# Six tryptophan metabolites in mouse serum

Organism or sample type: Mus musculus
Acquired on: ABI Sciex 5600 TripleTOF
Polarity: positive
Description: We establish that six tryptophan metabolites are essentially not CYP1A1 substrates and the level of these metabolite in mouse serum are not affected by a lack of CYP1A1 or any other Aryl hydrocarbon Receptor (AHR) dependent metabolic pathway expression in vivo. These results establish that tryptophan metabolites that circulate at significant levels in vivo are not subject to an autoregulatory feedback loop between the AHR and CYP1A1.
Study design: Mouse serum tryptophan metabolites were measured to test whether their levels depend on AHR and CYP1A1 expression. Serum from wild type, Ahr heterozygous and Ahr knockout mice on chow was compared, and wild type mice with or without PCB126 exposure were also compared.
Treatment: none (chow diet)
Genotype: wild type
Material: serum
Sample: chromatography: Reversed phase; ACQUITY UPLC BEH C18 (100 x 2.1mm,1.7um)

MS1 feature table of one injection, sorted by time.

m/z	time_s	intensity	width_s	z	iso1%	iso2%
788.5229	1145	9.4e2	18	-	-	-
781.0488	1145	8.3e2	21	-	-	-
823.5222	1145	7.8e2	26	-	-	-
864.5850	1145	7.7e2	41	-	-	-
820.5311	1145	6.3e2	36	-	-	-
387.1580	1145	5.6e2	26	-	-	-
848.5759	1145	4.8e2	16	-	-	-
686.4357	1145	4.6e2	18	-	-	-
603.2925	1147	1.3e3	16	-	-	-
740.5241	1147	1.0e3	13	-	-	-
457.3493	1147	6.8e2	16	-	-	-
811.0189	1147	4.2e2	13	-	-	-
406.7462	1147	4.1e2	16	-	-	-
213.1089	1147	3.5e2	28	-	-	-
817.5529	1150	9.4e2	18	-	-	-
774.5544	1150	7.8e2	10	-	-	-
771.6105	1150	4.0e2	18	-	-	-
217.1045	1150	2.7e2	31	-	-	-
928.4696	1153	1.0e3	18	-	-	-
643.2852	1153	9.8e2	39	-	-	-
307.2619	1153	8.9e2	16	1	25	-
729.5860	1153	7.6e2	36	-	-	-
423.7727	1153	2.6e2	16	-	-	-
331.2629	1155	3.6e2	13	-	-	-
102.0119	1163	1.2e2	13	-	-	-
53.8437	1163	8.2e1	16	-	-	-
117.9582	1163	6.0e1	10	-	-	-
331.8826	1166	2.3e2	16	-	-	-
181.0820	1166	1.2e2	13	-	-	-
139.1092	1166	8.2e1	16	-	-	-
184.8844	1166	8.2e1	16	-	-	-
74.0594	1166	7.0e1	13	-	-	-
290.8584	1168	1.9e2	16	-	-	-
429.7301	1168	1.9e2	16	-	-	-
55.0095	1168	1.6e2	39	-	-	-
135.9267	1168	1.0e2	21	-	-	-
212.8799	1171	3.9e2	18	-	-	-
360.8058	1171	2.1e2	18	-	-	-
312.8057	1171	1.9e2	18	-	-	-
245.8541	1171	1.8e2	13	-	-	-
353.8319	1171	1.6e2	18	-	-	-
313.8104	1171	1.2e2	13	-	-	-
80.0492	1171	8.2e1	13	-	-	-
165.9815	1171	6.1e1	10	-	-	-
401.7364	1171	5.9e1	13	-	-	-
348.7827	1173	9.6e1	18	-	-	-
370.8341	1176	4.5e2	31	-	-	-
187.9580	1176	9.8e1	21	-	-	-
149.9553	1179	2.3e2	23	-	-	-
392.8138	1181	1.6e2	10	-	-	-
286.8324	1181	1.4e2	21	-	-	-
313.1421	1181	1.4e2	28	-	-	-
286.8801	1181	8.4e1	26	-	-	-
53.9391	1181	7.4e1	13	-	-	-
457.7634	1184	1.6e2	13	-	-	-
239.8880	1184	1.1e2	21	-	-	-
301.8870	1186	2.2e2	16	-	-	-
191.9340	1186	1.6e2	18	-	-	-
98.4478	1186	1.2e2	16	-	-	-
68.4948	1186	1.0e2	18	-	-	-
348.0682	1186	9.8e1	18	-	-	-
282.8361	1186	7.3e1	16	-	-	-
307.8601	1189	2.3e2	18	-	-	-
246.3705	1189	1.4e2	10	-	-	-
